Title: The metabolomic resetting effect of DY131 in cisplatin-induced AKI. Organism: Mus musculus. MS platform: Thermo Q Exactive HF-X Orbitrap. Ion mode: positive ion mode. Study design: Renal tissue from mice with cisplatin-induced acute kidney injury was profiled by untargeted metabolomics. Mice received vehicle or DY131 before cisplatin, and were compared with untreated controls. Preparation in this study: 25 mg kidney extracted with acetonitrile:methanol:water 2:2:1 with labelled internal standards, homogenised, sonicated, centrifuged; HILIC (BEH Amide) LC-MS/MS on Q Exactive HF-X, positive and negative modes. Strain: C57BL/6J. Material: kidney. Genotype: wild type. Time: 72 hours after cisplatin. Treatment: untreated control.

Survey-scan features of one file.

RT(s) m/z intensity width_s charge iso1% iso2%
354 267.1 1.3e5 6 - - -
354 206.1 1.2e5 29 - - -
354 113.1 9.8e4 11 - - -
354 237.2 5.2e4 21 - - -
354 312.1 4.5e4 14 - - -
354 457.2 3.7e4 7 - - -
354 354.2 3.5e4 7 - - -
354 273.2 3.3e4 12 - - -
354 179.1 2.4e4 11 - - -
354 200.1 2.8e5 4 - - -
354 105.1 1.5e5 7 - - -
354 256.2 1.2e5 11 - - -
354 274.2 7.2e4 11 - - -
354 209.2 3.7e4 17 - - -
354 334.1 2.8e4 4 - - -
354 295.1 1.2e4 5 - - -
355 89.1 7.0e4 30 - - -
356 128.1 2.7e5 29 - - -
356 97.1 2.3e5 11 - - -
356 207.1 1.6e5 5 - - -
356 168.1 7.0e4 12 - - -
356 94.1 4.0e4 27 - - -
356 327.2 2.6e4 9 - - -
356 193.0 1.7e4 20 - - -
357 124.1 9.8e4 14 - - -
357 152.1 6.7e4 24 - - -
357 153.1 5.7e4 27 - - -
357 288.2 5.2e4 11 - - -
357 181.2 2.4e4 11 - - -
357 370.2 1.8e4 10 - - -
357 303.2 1.7e4 9 - - -
358 101.1 1.6e5 28 - - -
358 157.1 8.0e4 26 - - -
358 234.1 7.5e4 11 1 18 -
358 213.1 7.0e4 24 - - -
358 88.1 6.6e4 28 - - -
358 292.2 2.6e4 4 - - -
358 310.1 2.6e4 24 - - -
358 238.2 1.7e4 20 - - -
359 141.1 2.4e5 27 - - -
359 194.2 5.1e4 18 - - -
359 225.2 4.6e4 4 - - -
359 343.2 2.4e4 10 - - -
359 304.1 2.3e4 18 - - -
359 308.2 2.0e4 7 - - -
359 179.1 1.7e4 12 - - -
359 296.1 1.6e4 10 - - -
360 242.1 2.5e5 7 - - -
360 87.1 2.3e5 21 - - -
360 226.2 7.9e4 25 - - -
360 219.1 2.4e4 5 - - -
360 210.1 1.2e4 6 - - -
361 164.1 7.3e4 22 - - -
361 98.1 7.3e4 27 - - -
361 189.1 5.8e4 6 - - -
361 154.1 2.8e4 6 - - -
361 536.2 2.3e4 21 - - -
361 263.0 1.7e4 8 - - -
361 289.2 1.5e4 11 - - -
362 125.1 9.3e4 28 - - -
362 301.1 8.1e4 6 - - -
363 236.1 8.1e4 4 - - -
363 730.2 5.3e4 3 - - -
363 225.2 3.6e4 6 - - -
363 190.1 3.4e4 6 - - -
364 360.2 3.3e5 5 - - -
364 92.0 1.5e5 4 - - -
364 316.2 1.4e5 4 - - -
364 248.1 1.4e5 6 - - -
364 223.0 1.0e5 6 - - -
364 337.1 6.1e4 5 - - -
364 218.1 6.0e4 5 - - -
364 315.2 4.0e4 4 - - -
364 159.1 3.8e4 25 - - -
364 281.1 3.1e4 22 - - -
364 407.2 1.2e4 6 - - -
365 300.1 4.1e4 5 - - -
365 302.2 1.5e4 9 - - -
366 215.1 1.3e5 7 - - -
366 207.1 9.2e4 6 - - -
366 163.1 7.6e4 4 - - -
366 142.1 6.1e4 6 - - -
366 243.1 5.7e4 11 - - -
366 237.2 5.7e4 5 - - -
366 80.0 3.2e4 8 - - -
367 131.0 2.7e5 8 - - -
367 208.2 2.5e5 15 - - -
367 288.3 8.4e4 9 - - -
368 192.1 2.5e5 5 - - -
368 86.1 1.5e5 4 - - -
368 173.1 1.4e5 6 - - -
369 81.0 7.2e4 6 - - -
371 285.0 3.2e5 4 - - -
371 404.0 1.9e5 3 - - -
371 602.9 2.4e5 4 - - -
371 458.9 1.5e5 4 - - -
372 668.9 3.2e5 4 - - -
372 520.9 3.2e5 4 - - -
372 586.9 2.8e5 4 - - -
372 294.9 2.7e5 5 - - -
372 345.0 1.9e5 6 - - -
373 356.9 3.4e5 5 - - -
373 340.9 3.4e5 4 - - -
373 422.9 2.7e5 5 - - -
374 380.9 2.1e5 3 - - -
374 246.0 1.5e5 5 - - -
374 109.1 6.7e4 15 - - -
374 74.0 6.6e4 5 - - -
375 162.7 3.3e5 6 - - -
375 189.1 6.1e4 7 - - -
376 261.1 2.9e5 3 - - -
376 192.1 8.7e4 9 - - -
377 204.1 3.1e5 3 - - -
377 198.1 2.5e5 4 - - -
377 230.1 1.2e5 4 - - -
378 190.1 1.3e5 5 - - -
378 234.1 7.5e4 4 - - -
378 159.1 6.4e4 17 - - -
378 382.2 2.6e4 7 - - -
379 125.1 2.9e5 7 - - -
379 126.1 1.2e5 28 - - -
379 108.1 9.8e4 10 - - -
379 237.2 6.9e4 7 - - -
379 85.1 5.5e4 8 - - -
380 288.1 9.0e4 5 - - -
380 94.1 3.6e4 19 - - -
381 234.1 8.9e4 20 - - -
381 419.3 2.1e4 5 - - -
382 83.1 3.4e5 10 - - -
382 362.2 9.3e4 6 - - -
382 288.3 4.8e4 8 - - -
382 325.1 2.1e4 8 - - -
383 199.1 2.7e5 7 - - -
383 197.1 1.7e5 8 - - -
383 213.1 8.7e4 12 - - -
383 267.1 5.0e4 7 - - -
383 183.1 3.8e4 21 - - -
384 176.1 2.6e5 6 - - -
384 278.1 2.0e5 3 - - -
384 243.1 1.1e5 6 - - -
384 139.0 7.5e4 8 - - -
384 367.1 6.4e4 4 - - -
384 430.2 6.2e4 12 - - -
384 134.1 6.2e4 7 - - -
384 143.1 6.0e4 13 - - -
384 201.0 3.2e4 15 - - -
384 82.0 3.1e4 9 - - -
384 75.1 1.3e4 14 - - -
385 508.3 3.3e5 4 - - -
385 156.1 1.4e5 8 - - -
385 168.1 1.2e5 8 - - -
385 237.2 7.0e4 14 - - -
385 294.0 6.9e4 4 - - -
385 223.0 6.7e4 7 - - -
385 268.1 5.8e4 3 - - -
385 302.1 5.6e4 4 - - -
385 238.1 4.5e4 5 - - -
385 310.2 4.1e4 8 - - -
385 290.1 3.4e4 8 - - -
385 178.1 3.4e4 13 - - -
385 180.1 2.4e4 15 - - -
385 233.0 2.3e4 5 - - -
385 273.2 2.1e4 8 - - -
385 195.1 2.0e4 11 - - -
385 281.1 1.9e4 8 - - -
386 365.1 1.7e5 4 1 15 -
386 314.2 7.9e4 3 - - -
386 289.1 6.3e4 5 - - -
386 375.1 4.3e4 13 - - -
386 167.1 3.8e4 25 - - -
386 189.1 3.3e4 11 - - -
387 246.1 2.2e5 9 - - -
387 72.0 4.8e4 5 - - -
387 85.1 3.9e4 6 - - -
387 200.1 2.8e4 11 - - -
388 279.1 1.8e5 5 - - -
388 280.1 1.0e5 4 - - -
388 80.0 4.1e4 23 - - -
388 224.1 2.8e4 23 - - -
388 298.1 1.7e4 14 - - -
389 220.1 1.3e5 4 - - -
389 150.0 7.6e4 8 - - -
390 160.1 2.8e5 4 - - -
390 260.1 1.6e5 7 - - -
390 422.1 1.3e5 4 - - -
390 188.0 1.3e5 5 - - -
390 182.1 1.1e5 10 - - -
390 157.1 9.5e4 23 - - -
390 275.1 6.7e4 4 - - -
390 214.0 6.4e4 14 - - -
390 257.1 5.8e4 9 - - -
390 215.1 5.3e4 4 - - -
390 284.1 5.2e4 3 - - -
390 138.1 4.2e4 16 - - -
390 297.2 2.5e4 8 - - -
390 210.0 2.0e4 8 - - -
391 226.2 1.0e5 16 - - -
391 206.1 9.2e4 30 - - -
391 204.1 4.5e4 16 - - -
391 178.1 3.5e4 11 - - -
